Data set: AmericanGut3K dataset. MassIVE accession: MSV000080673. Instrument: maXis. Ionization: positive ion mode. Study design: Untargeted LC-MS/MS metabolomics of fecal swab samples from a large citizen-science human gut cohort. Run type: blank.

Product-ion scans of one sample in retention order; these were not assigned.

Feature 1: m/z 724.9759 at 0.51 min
701.9558 999
724.9799 684
713.9600 364
582.0071 322
703.9630 283
602.0222 251
681.9535 247
711.9634 203
683.9636 167
373.9676 123
704.9570 107
497.9988 103
520.9842 97
702.9780 96
561.9972 94
583.0330 92
622.0325 92
290.9296 86
382.8528 86
393.9678 82
692.9415 82
721.9407 82
685.9622 80
509.9108 78
619.9327 72
382.9180 70
496.9859 68
539.9924 68

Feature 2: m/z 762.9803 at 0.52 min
739.9656 999
721.9551 818
677.9656 777
602.0170 357
695.9733 326
519.9999 226
540.0071 204
740.9703 174
722.9453 132
696.9725 105
677.8887 90
518.0101 87
477.9955 85
229.9299 73
719.9645 73
290.9303 70
603.0352 70
329.9534 68
622.0170 68
738.9222 68
678.9727 67
254.9211 65
741.9520 65
455.9842 64
480.2197 64
393.9586 63
737.9681 63
737.9295 61

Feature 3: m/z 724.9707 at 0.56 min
701.9598 999
724.9786 914
703.9645 655
582.0146 411
711.9652 374
713.9525 283
602.0228 183
702.9664 174
721.9623 146
539.9978 141
229.9222 126
475.8957 122
518.0001 122
691.9449 122
367.8839 113
564.0219 113
681.9501 109
562.0117 107
503.4759 104
455.9903 98
333.9555 94
520.0041 94
560.9874 91
597.9589 89
289.9416 85
395.8953 85
557.9102 85
622.0321 83

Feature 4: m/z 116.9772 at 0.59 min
106.9923 999
92.9474 904
104.0126 785
78.9946 594
83.9765 571
75.0260 404

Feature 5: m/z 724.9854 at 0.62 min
701.9644 999
724.9811 833
703.9557 426
582.0121 334
562.0071 180
702.9675 157
602.0141 118
681.9516 116
711.9489 78
683.9570 75
655.9445 72
583.0176 66
704.9606 57
226.9770 55
713.9605 55
681.8118 51
701.9018 51
266.9291 49
497.9046 49
677.9632 49
703.8085 49
495.9248 47
540.0059 47
643.9555 47
413.9803 46
314.9039 45
493.9163 45
240.9084 42

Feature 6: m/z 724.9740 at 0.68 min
701.9649 999
724.9740 746
582.0216 443
703.9608 353
711.9441 153
681.9504 125
562.0115 123
517.9971 115
713.9604 104
601.9241 85
602.0228 84
702.9792 84
704.9521 84
721.9685 84
643.9422 81
712.9416 81
248.9804 78
599.9301 75
121.9701 70
663.9413 68
607.9224 62
538.0090 61
309.9599 60
333.9199 60
714.9639 54
480.9095 52
555.2678 51
683.7479 51

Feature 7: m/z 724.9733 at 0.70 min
701.9642 999
724.9737 474
703.9565 398
582.0108 235
637.9504 166
702.9713 160
562.0078 150
602.0220 117
713.9648 107
537.9144 106
681.9648 96
696.0007 95
517.9968 85
622.0225 84
647.9490 84
370.8643 70
599.9289 68
535.9146 63
621.9473 62
573.6375 60
493.9189 57
623.8018 57
722.9709 57
165.9395 55
377.9892 55
414.9755 54
581.9619 54
697.0103 54

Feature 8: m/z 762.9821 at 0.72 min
739.9633 999
721.9557 777
677.9628 410
695.9717 306
602.0228 276
740.9755 175
540.0046 162
603.0238 151
455.9885 125
737.9656 109
477.9902 103
353.9610 102
741.9689 95
722.9648 94
723.9626 92
519.9956 88
289.9395 83
678.9534 79
274.9432 63
330.9388 59
393.9707 58
697.9504 58
738.9678 55
622.0286 53
696.9646 53
457.9755 52
741.8146 49
664.2750 47

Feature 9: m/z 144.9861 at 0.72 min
121.9662 999
131.9616 624
84.9590 127
122.0171 91
104.0082 86
114.0010 48
134.9591 48
127.9783 47
100.9932 42

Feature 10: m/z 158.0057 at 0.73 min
116.9747 999
106.9917 968
158.0026 695
125.0017 374
128.9506 232
117.9325 107
135.9445 89
114.9730 82
97.0072 74
78.9951 67
95.9727 64
100.9420 64
146.9474 58
88.9653 54
133.9705 50
107.9515 44
90.9523 40
140.8961 40
141.9567 40

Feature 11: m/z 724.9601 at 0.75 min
701.9623 999
703.9575 414
602.0198 288
582.0167 276
702.9615 246
711.9548 206
713.9615 167
562.0061 127
393.9680 95
722.9618 86
683.9802 75
381.4395 69
617.9335 66
677.9660 65
289.9380 62
455.9927 59
712.9615 59
394.9156 56
168.0014 54
497.9951 54
622.0218 54
171.0190 51
542.0004 51
432.8818 50
686.4852 50
704.9669 50
317.9290 48
454.8860 48

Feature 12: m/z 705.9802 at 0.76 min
705.9853 999
602.0263 271
622.0278 183
643.9835 126
252.9267 95
121.8602 91
331.2648 88
243.9368 85
256.9408 82
311.0191 82
606.6856 82
167.9308 76
497.9927 76
564.0284 72
268.9261 69
511.8200 69
394.7760 66
517.8362 66
617.9633 66
86.0941 63
602.9765 63
605.7632 63
311.9429 60
332.9463 60
557.9673 60
369.8915 57
621.9497 57
379.9647 54

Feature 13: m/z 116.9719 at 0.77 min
106.9938 999
102.9416 390
100.9404 375
74.9337 281

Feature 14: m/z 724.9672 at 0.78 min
701.9615 999
724.9729 523
703.9519 456
711.9520 338
562.0050 248
681.9459 217
702.9559 209
602.0167 144
582.0058 140
704.9510 135
721.9569 116
518.0008 109
683.9608 102
713.9412 98
712.9505 95
677.9308 90
427.8914 85
396.9395 82
583.0333 78
703.8969 73
691.9459 71
661.9712 70
455.9852 62
511.1519 62
639.9474 62
331.9717 59
372.8096 51
619.9473 51

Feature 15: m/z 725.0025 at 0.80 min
701.9616 999
703.9606 420
681.9510 324
602.0223 223
702.9665 216
582.0272 189
721.9529 189
711.9512 184
704.9625 173
713.9584 113
517.9975 106
712.9421 106
498.0072 90
637.9398 90
695.9794 88
562.0085 85
540.0001 70
599.9387 68
658.1891 68
376.9599 65
573.9189 65
647.9188 65
683.9543 65
268.9367 61
311.9427 59
697.9755 58
714.0195 58
249.2318 54

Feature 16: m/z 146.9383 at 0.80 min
123.9646 999
133.9585 289
131.9632 140
118.0686 96
116.9906 94
124.0121 79
124.9735 79
130.0097 79
134.0113 71
106.0093 66
122.9691 61
84.9597 58
128.9844 56
86.0942 51
132.9652 48
139.9977 46
137.9778 43
100.9302 41
118.9591 41

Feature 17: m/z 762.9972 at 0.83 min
739.9647 999
721.9608 704
695.9722 639
677.9616 500
602.0255 369
540.0095 334
722.9544 217
678.9729 186
696.9826 159
622.0368 146
393.9712 134
455.9780 127
373.9650 120
582.0230 119
740.9646 119
737.9690 117
457.9857 113
721.8951 113
713.9606 98
517.9988 95
246.9230 90
520.0067 90
391.9709 86
274.9285 78
756.9749 76
361.8636 75
741.9301 75
564.0233 71

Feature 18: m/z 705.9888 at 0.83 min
705.9786 999
602.0219 403
644.0165 299
582.0135 218
603.0439 160
246.9135 146
412.9405 104
635.4381 104
248.9131 101
329.9769 101
639.9731 101
206.9716 94
248.9605 91
88.1107 88
696.9199 88
87.0914 85
645.9542 85
662.9614 85
184.9640 81
208.8951 81
168.0080 72
225.9782 72
480.2868 72
487.9453 68
529.8057 68
561.9919 68
599.9518 65
685.9705 65

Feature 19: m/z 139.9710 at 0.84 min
95.9718 999
97.9681 953
113.9625 933
111.9680 695
116.9663 463
115.9688 298
115.9497 265
135.9631 258
113.0448 238
136.9522 238
96.9703 232
118.9625 218
121.0089 205
121.9718 199
98.9545 179
83.9545 165
116.9336 152
118.9422 152
127.9607 132
128.9571 132

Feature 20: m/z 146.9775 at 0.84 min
123.9642 999
133.9608 447
146.9769 408
130.0074 187
128.9490 174
119.9750 131
124.0189 118
74.9498 108
124.9585 102
84.0750 99
118.9442 92
130.0847 92
125.9748 89
136.9345 79
136.9538 69
121.9734 56
122.9680 53
134.9593 53

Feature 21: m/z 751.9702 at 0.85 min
729.9308 999
751.9808 964
731.9261 472
711.9142 440
602.0185 345
701.9630 303
730.9431 271
705.9781 265
499.9894 188
353.9645 182
158.9719 156
539.9968 134
703.9728 134
727.9409 128
247.9296 109
672.4275 109
125.9905 105
291.9389 105
439.8773 102
684.6240 99
352.7997 96
508.9246 96
671.6864 96
749.9546 93
437.6938 89
700.6013 89
212.9075 86
360.7781 86

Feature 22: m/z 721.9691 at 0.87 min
701.9565 999
582.0241 263
602.0297 226
227.9285 175
711.9591 163
702.0116 159
562.0258 135
703.9631 114
702.9671 110
663.9606 108
681.9581 104
642.9980 98
691.9567 94
677.9728 90
207.0045 84
711.9198 84
391.8790 82
622.0384 82
373.9720 77
432.9730 75
603.0271 75
617.9485 75
637.9538 75
269.9306 69
457.0533 69
583.0225 69
656.6129 69
520.0182 67

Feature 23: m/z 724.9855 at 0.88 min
701.9578 999
724.9778 833
703.9639 393
582.0145 253
711.9540 203
602.0095 127
562.0013 89
681.9558 76
702.9734 75
495.9073 70
413.9773 65
538.0128 64
601.9435 62
435.9974 61
713.9463 61
677.9904 60
543.2699 58
287.9265 54
372.9849 54
721.9221 54
158.9715 53
497.9144 51
583.0172 51
711.8723 45
532.8687 43
701.1237 43
704.9680 43
638.8663 42

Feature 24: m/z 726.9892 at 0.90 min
701.9628 999
724.9747 755
703.9529 579
726.9783 367
582.0121 308
711.9541 216
704.9648 143
562.0111 141
602.0228 125
713.9586 120
702.9769 106
683.9619 93
712.9635 93
599.9372 88
121.9617 86
639.6940 84
681.9633 74
601.9402 72
409.9620 62
420.9978 62
629.6082 62
580.9609 61
603.0601 59
248.9180 57
688.2201 57
103.0784 56
336.7996 54
367.8835 54

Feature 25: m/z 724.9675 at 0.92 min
701.9593 999
582.0166 274
703.9559 263
702.9695 159
602.0211 144
562.0113 124
711.9626 94
583.0205 89
683.9490 85
713.9405 83
310.9018 74
511.9084 70
517.9890 70
681.9457 62
263.9040 57
455.9793 57
637.9455 57
581.9264 56
344.0164 54
721.9574 54
663.9409 50
332.8582 49
522.2388 49
585.6606 49
662.9504 49
678.9770 48
414.8713 46
643.9969 46

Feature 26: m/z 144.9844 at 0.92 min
121.9661 999
131.9621 635
144.9829 415
117.9792 94
122.0191 70
103.9523 60
104.0085 51
126.9724 43
127.9708 40

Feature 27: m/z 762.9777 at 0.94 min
739.9614 999
721.9570 905
677.9606 879
695.9717 705
602.0242 524
740.9659 218
540.0024 200
477.9945 170
289.9424 137
393.9603 137
737.9301 135
696.9838 129
229.9224 127
722.9459 125
502.0080 121
519.9949 121
311.9505 108
125.9901 95
227.9231 91
635.9346 91
741.9766 89
331.9581 87
723.9442 83
719.9898 81
398.9625 78
541.0054 78
188.0079 76
456.9952 75

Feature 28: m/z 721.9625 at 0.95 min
701.9604 999
582.0222 382
681.9551 249
702.9662 185
562.0037 163
703.9580 163
711.9666 161
721.9623 146
517.9980 142
677.9667 125
637.9432 114
540.0067 103
393.9722 82
581.9260 80
311.9466 75
617.9473 75
597.9415 71
689.8228 71
663.9503 67
601.9845 65
371.9695 64
602.0167 64
647.9622 58
287.9547 54
289.9760 52
316.9073 52
324.9256 52
362.8622 52

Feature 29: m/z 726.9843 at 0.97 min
701.9585 999
724.9722 711
703.9581 421
726.9749 342
711.9543 291
582.0159 231
702.9575 204
681.9458 126
455.9910 114
562.0053 108
704.9713 97
702.0182 76
637.9280 74
661.9462 74
713.9547 63
435.9815 61
643.9380 61
293.9863 51
309.9493 51
375.8870 50
245.9381 49
391.9461 49
554.2676 49
560.9230 49
432.8813 47
550.7666 46
619.9321 46
513.9127 44

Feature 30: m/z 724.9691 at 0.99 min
724.9742 999
701.9586 933
582.0195 278
703.9586 250
702.9663 166
602.0242 121
711.9670 102
683.9613 94
713.9537 80
435.9765 78
393.9709 77
371.9734 73
555.9189 72
244.9269 68
304.9629 65
290.0072 61
704.9697 61
721.9268 61
681.9789 56
704.0214 56
535.9248 49
328.9158 47
329.9593 47
349.9062 47
304.9220 45
664.7957 45
360.9176 44
551.6838 44

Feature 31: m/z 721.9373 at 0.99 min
701.9568 999
582.0192 253
703.9685 243
702.9642 204
602.0173 160
562.0129 140
711.9479 113
599.9523 109
435.9799 105
661.9433 93
496.9890 91
518.0085 85
523.6861 83
436.9309 75
329.9651 67
617.9551 67
309.9505 63
393.9806 61
575.0187 61
677.9536 61
322.8531 57
480.0016 57
609.0295 57
682.9633 55
385.7076 53
477.9778 53
555.9499 53
574.7932 53

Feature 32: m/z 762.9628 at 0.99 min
739.9683 999
721.9521 674
677.9565 424
602.0182 266
695.9705 220
740.9669 186
540.0090 145
678.9682 138
331.9532 133
722.9556 128
737.9807 95
741.9801 94
274.9323 81
393.9679 81
719.9420 79
737.9391 76
125.9900 74
270.9765 74
696.9882 74
519.9950 68
693.9557 65
332.0272 62
185.9496 58
675.9731 57
455.9818 56
739.8516 56
435.9808 53
477.9975 52

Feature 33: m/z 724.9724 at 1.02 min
701.9569 999
724.9714 597
703.9559 401
702.9582 215
562.0076 145
704.9649 129
713.9548 114
582.0154 110
711.9486 101
518.0080 98
603.0245 92
191.9574 85
705.9739 74
186.9672 71
704.0159 67
681.9692 65
290.9357 61
678.9681 61
391.9805 59
520.0051 58
142.9599 55
619.9450 55
637.9520 55
597.9279 54
683.9573 54
373.9579 52
602.0200 51
640.9460 50

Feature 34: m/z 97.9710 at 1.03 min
87.0028 999
97.9673 598
82.9959 285
77.9986 185
90.9484 152
96.0059 146
86.0070 140
78.9982 118
75.0032 82

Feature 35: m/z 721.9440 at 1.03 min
701.9594 999
582.0193 263
602.0204 256
702.9677 205
681.9490 146
562.0113 129
711.9539 108
455.9809 101
703.9689 99
712.9694 97
353.9488 90
435.9875 88
477.9754 88
540.9889 88
643.9407 86
703.9374 86
622.0318 82
617.9445 80
702.1857 80
247.9316 77
620.9362 77
345.8750 73
539.9979 71
227.9576 69
332.9412 65
100.1141 62
106.0833 62
250.9784 60

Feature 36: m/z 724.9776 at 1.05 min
701.9664 999
724.9735 791
703.9611 379
582.0125 181
702.9642 177
602.0224 140
681.9628 139
711.9518 110
663.9493 109
562.0117 108
713.9459 107
637.9590 77
540.9803 70
695.9748 70
540.0062 69
583.0121 60
622.0240 53
473.9034 49
700.6301 49
599.9086 48
282.9052 47
623.9357 47
620.6826 44
643.9324 44
684.5573 44
597.8922 43
288.8734 42
584.0250 42

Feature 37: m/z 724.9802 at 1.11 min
724.9750 999
701.9603 760
703.9595 407
702.9760 208
582.0146 187
681.9606 158
602.0262 127
677.9642 126
711.9545 126
721.9566 123
704.9636 89
683.9505 74
518.0065 73
599.9307 67
331.9540 64
397.8870 63
457.9826 63
269.9550 59
437.9889 57
433.2434 56
622.0201 54
722.9829 54
544.0228 52
583.0141 52
498.9051 50
247.9047 49
409.8764 49
419.9128 49

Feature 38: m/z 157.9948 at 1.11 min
106.9915 999
116.9764 844
125.0030 252
128.9512 174
135.9443 171
114.9703 104
117.9810 84
139.9657 57
139.0531 41

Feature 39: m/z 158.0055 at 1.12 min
106.9916 999
116.9757 866
158.0044 544
125.0020 252
128.9507 189
114.9715 108
117.9350 108
135.9448 86
124.9670 71
146.9616 62
134.9861 56
141.9546 44
139.9610 43
145.9346 43

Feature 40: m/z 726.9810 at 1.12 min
701.9593 999
703.9593 735
582.0178 693
724.9785 592
726.9757 574
702.9615 250
713.9625 226
711.9615 217
391.8849 158
622.0226 155
712.9537 155
683.9518 143
557.9324 131
562.0085 128
583.0131 128
664.9674 119
455.9888 113
580.8970 110
602.0239 104
332.8601 98
540.0158 98
248.9788 95
560.9916 95
117.0204 89
289.9456 89
539.9335 89
663.9393 89
681.9515 89

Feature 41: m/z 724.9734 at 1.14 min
701.9658 999
724.9729 827
703.9609 517
582.0135 487
602.0228 482
681.9594 293
702.9602 275
677.9520 183
695.9694 178
711.9558 172
518.0040 162
622.0192 159
721.9480 151
539.9167 143
349.8671 127
603.0316 127
455.9851 124
643.2336 116
121.9678 113
227.9231 110
539.5732 110
713.9558 108
627.9456 102
357.8844 100
691.9435 100
414.9778 97
429.8985 94
714.9715 94

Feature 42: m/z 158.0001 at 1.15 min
106.9921 999
116.9757 713
125.0023 515
158.0024 432
128.9492 135
135.9444 109
78.9970 92
124.9701 70
97.0057 64
95.9714 48
134.9830 43

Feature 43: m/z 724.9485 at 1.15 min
701.9594 999
703.9523 443
582.0137 264
711.9522 206
602.0217 183
681.9471 153
518.0064 137
702.9603 125
721.9506 118
677.9620 103
643.9410 80
704.9733 80
561.9988 77
637.9553 77
617.9283 71
714.9684 71
538.9792 69
455.9861 65
711.8443 64
560.7449 62
414.9593 60
477.9966 60
498.0050 60
682.9667 60
186.9628 58
188.0153 58
288.8617 58
338.9038 58

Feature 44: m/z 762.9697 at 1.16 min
739.9636 999
721.9472 799
677.9705 549
695.9754 518
602.0234 330
540.0081 243
722.9590 179
740.9660 139
290.9306 115
186.9623 106
696.9634 106
737.9773 103
351.8731 97
252.9300 90
741.9683 89
245.9381 86
603.0246 83
455.9923 81
719.9482 78
737.9171 78
254.9230 69
331.9496 69
393.9763 69
395.9647 65
289.9438 64
723.9117 64
502.0307 62
538.0043 62

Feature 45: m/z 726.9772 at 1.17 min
724.9747 999
701.9644 644
703.9650 619
582.0167 406
726.9869 268
711.9579 211
683.9421 170
713.9568 162
602.0284 96
517.9937 92
681.9556 83
704.9666 83
562.0132 81
601.9473 79
106.0863 76
637.9528 66
682.9675 66
413.8951 64
608.6872 63
712.9561 63
641.6595 61
478.0005 59
538.0144 59
702.9574 59
473.9121 58
539.9930 58
271.8916 56
351.9711 56

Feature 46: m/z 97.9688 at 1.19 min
87.0029 999
96.0090 283
77.9979 242
86.0063 143
82.9918 91
97.9690 86
78.9999 68
84.9446 50

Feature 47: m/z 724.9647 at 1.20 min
701.9605 999
724.9749 685
703.9647 539
582.0169 312
711.9556 281
602.0158 216
702.9756 169
713.9648 109
643.9349 98
622.0336 92
722.9495 89
573.9308 87
561.0128 83
665.9510 83
721.9467 80
391.8723 78
329.9624 72
562.0214 72
288.9316 71
455.9747 71
704.9702 69
433.8923 65
653.6215 65
310.9472 63
517.9084 63
575.6689 63
576.9350 63
597.9206 63

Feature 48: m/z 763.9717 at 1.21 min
739.9644 999
721.9512 684
602.0223 400
677.9638 301
740.9667 259
540.0045 229
695.9730 201
457.9848 131
722.9500 127
741.9699 127
288.9336 103
477.9904 102
415.9769 98
393.9667 94
455.9937 82
373.9602 76
582.0089 72
678.9630 71
696.9715 71
737.9664 71
311.9465 68
433.9796 67
603.0234 65
675.9593 64
333.9475 61
413.9770 61
208.9655 59
538.0094 56

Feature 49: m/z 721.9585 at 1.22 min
701.9614 999
602.0195 330
582.0233 238
711.9554 229
562.0067 201
677.9670 137
695.9494 124
703.9724 107
702.9720 105
583.0116 101
703.9452 99
713.9550 99
702.9422 96
457.9891 86
721.9639 84
270.9254 81
581.9518 81
701.8546 81
478.9633 79
225.9313 77
663.9554 77
394.9222 75
307.9624 73
613.7500 73
564.7726 71
619.9348 71
261.9425 69
326.8644 69

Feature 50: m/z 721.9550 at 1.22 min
701.9625 999
582.0148 261
703.9628 246
721.9469 212
702.9555 192
562.0180 182
701.9045 148
602.0427 135
329.9622 113
677.9540 106
711.9487 106
681.9614 103
413.9828 101
523.1432 101
703.0076 96
609.7089 93
602.0090 91
116.0167 89
622.0287 89
684.2159 89
712.9621 89
414.8887 84
654.9626 84
435.9962 81
415.9857 79
271.2495 74
715.9956 74
683.9502 71

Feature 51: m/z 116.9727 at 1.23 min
106.9908 999
116.9741 807
92.9476 410
114.0386 359
90.9947 282
110.9582 269
104.9417 256
106.8672 205
106.9535 205
